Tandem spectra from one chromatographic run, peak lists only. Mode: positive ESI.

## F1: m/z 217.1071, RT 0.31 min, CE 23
mz,intensity
55.8958,22
155.0705,33
217.1065,100

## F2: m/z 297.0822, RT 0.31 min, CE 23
mz,intensity
52.0829,83
108.0426,99
121.1003,100
142.9707,89
214.2125,100

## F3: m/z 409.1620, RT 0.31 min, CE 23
mz,intensity
68.9014,39
108.1264,35
148.1559,33
163.0168,37
373.9885,37
398.2477,32
409.1614,100

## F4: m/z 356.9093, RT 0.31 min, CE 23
mz,intensity
50.9456,65
81.0214,71
91.0574,100
185.0957,74
287.0077,67

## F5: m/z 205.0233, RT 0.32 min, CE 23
mz,intensity
58.0139,11
88.9781,9
100.0209,10
197.0536,10
205.0230,100

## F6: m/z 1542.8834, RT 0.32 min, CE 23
mz,intensity
192.1516,95
276.3974,79
326.2869,82
555.1559,84
631.0860,86
845.8487,88
1111.4531,98
1169.0551,100
1216.8463,87

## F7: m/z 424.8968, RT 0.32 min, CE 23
mz,intensity
71.0278,100
87.1177,82
142.1470,84
212.8065,89

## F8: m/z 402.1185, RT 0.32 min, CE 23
mz,intensity
107.9655,91
133.8620,94
146.9660,97
303.8291,91
324.7692,98
381.1469,100

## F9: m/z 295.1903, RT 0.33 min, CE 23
mz,intensity
55.8972,54
72.9996,58
106.1295,54
120.0025,64
172.0242,49
202.0657,100
245.9500,56
295.1921,56

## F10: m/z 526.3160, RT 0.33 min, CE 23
mz,intensity
70.2725,83
78.7079,100
80.8180,79
100.8859,87
112.9371,94
274.7430,97

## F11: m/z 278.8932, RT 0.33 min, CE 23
mz,intensity
59.0200,100
112.8950,88
113.9150,76
121.0058,75
189.0634,76
204.1425,82
270.0845,78

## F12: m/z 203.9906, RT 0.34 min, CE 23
mz,intensity
65.0622,12
70.9970,11
112.8499,13
203.9908,100

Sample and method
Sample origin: Homo sapiens
Mass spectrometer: Thermo Orbitrap Exploris 240
Sample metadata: material: cultured fibroblast cells; strain: HFF-hTERT fibroblasts; treatment: HCMV infection (TB40/E-GFP); time: 48 hours post infection
Study: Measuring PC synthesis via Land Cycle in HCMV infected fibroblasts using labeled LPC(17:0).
